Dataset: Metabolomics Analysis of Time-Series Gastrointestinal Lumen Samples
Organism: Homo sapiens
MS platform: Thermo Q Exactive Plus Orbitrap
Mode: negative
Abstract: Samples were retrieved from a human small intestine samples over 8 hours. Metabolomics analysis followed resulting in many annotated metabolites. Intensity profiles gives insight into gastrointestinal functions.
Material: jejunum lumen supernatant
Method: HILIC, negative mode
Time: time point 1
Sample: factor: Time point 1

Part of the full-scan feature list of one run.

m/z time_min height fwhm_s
99.9240 0.57 1.3e5 12
75.0070 0.57 8.7e4 7
134.8931 0.58 1.4e5 2
98.9050 0.58 7.7e4 40
75.0070 0.59 7.9e4 5
65.0128 0.59 3.1e5 23
132.8660 0.61 4.9e5 5
94.9233 0.61 1.8e5 2
87.0070 0.61 8.1e4 7
102.9550 0.62 9.0e4 10
98.9374 0.64 1.3e5 4
84.0073 0.65 2.0e5 14
96.9583 0.66 1.3e5 3
85.0026 0.66 8.9e4 4
101.9320 0.66 3.2e5 2
98.9374 0.66 1.3e5 2
132.8660 0.67 4.7e5 1
134.8929 0.67 1.4e5 1
119.9451 0.67 1.1e5 1
94.9233 0.67 1.9e5 1
116.9190 0.68 2.0e5 3
92.9262 0.68 2.7e5 7
94.9233 0.69 1.7e5 2
101.9319 0.69 3.6e5 4
75.0070 0.69 9.0e4 4
116.9193 0.70 1.4e5 2
132.8660 0.71 4.9e5 3
102.9550 0.72 9.6e4 14
96.9583 0.73 9.9e4 2
94.9233 0.73 1.9e5 2
116.9190 0.73 1.8e5 3
132.8660 0.73 4.7e5 1
87.0070 0.73 8.1e4 9
75.0070 0.73 7.3e4 1
98.9374 0.74 1.3e5 2
101.9319 0.75 3.4e5 10
132.8660 0.77 5.0e5 2
94.9233 0.77 1.8e5 4
75.0070 0.78 7.9e4 3
132.8660 0.78 4.8e5 2
141.0189 0.80 1.0e5 2
116.9190 0.81 1.6e5 1
118.0028 0.82 8.7e4 2
132.8660 0.82 4.8e5 1
140.9842 0.82 1.3e5 16
90.0079 0.82 9.3e4 1
96.9583 0.82 1.3e5 5
75.0070 0.82 7.8e4 1
109.9978 0.83 7.7e4 2
132.8660 0.83 4.7e5 1
92.9262 0.83 2.8e5 8
94.9233 0.83 1.7e5 1
84.0073 0.83 2.1e5 6
99.9240 0.83 1.2e5 5
135.0087 0.83 5.9e4 23
90.0080 0.83 4.3e5 1
132.8660 0.83 4.7e5 1
116.9190 0.83 1.9e5 2
94.9233 0.83 1.6e5 1
105.9586 0.83 1.1e5 1
98.9471 0.84 1.7e5 1
90.0080 0.85 2.1e5 1
65.0128 0.85 3.0e5 9
85.0026 0.85 8.7e4 10
89.0226 0.87 3.5e5 1
489.2750 0.87 4.0e5 1
132.8660 0.88 4.8e5 2
116.9190 0.88 1.8e5 1
132.0185 0.88 7.9e4 2
132.8660 0.89 4.6e5 2
116.9190 0.89 1.8e5 3
301.9965 0.90 1.8e5 3
94.0029 0.92 4.3e5 2
98.9374 0.92 1.4e5 2
98.9540 0.93 1.1e5 2
96.9583 0.93 1.1e5 5
132.8660 0.93 4.5e5 1
75.0070 0.93 8.2e4 9
87.0070 0.93 7.7e4 7
134.8932 0.93 9.9e4 1
84.0073 0.94 2.3e5 13
245.9989 0.94 7.0e4 2
132.8660 0.95 5.0e5 1
129.9345 0.96 9.1e4 18
93.0077 0.96 3.2e5 2
87.0070 0.97 8.2e4 2
132.8660 0.97 5.0e5 1
98.9374 0.97 1.5e5 3
135.0087 0.98 5.2e4 6
75.0070 0.98 7.0e4 1
239.0582 0.99 7.0e4 2
362.9679 0.99 6.3e4 1
318.9781 0.99 6.1e4 2
298.0446 0.99 8.6e4 2
102.9550 0.99 8.1e4 12
423.0718 0.99 6.9e4 2
387.0953 0.99 6.8e4 2
297.0455 0.99 4.1e5 2
299.0420 0.99 5.6e4 2
165.0390 1.00 1.8e5 2
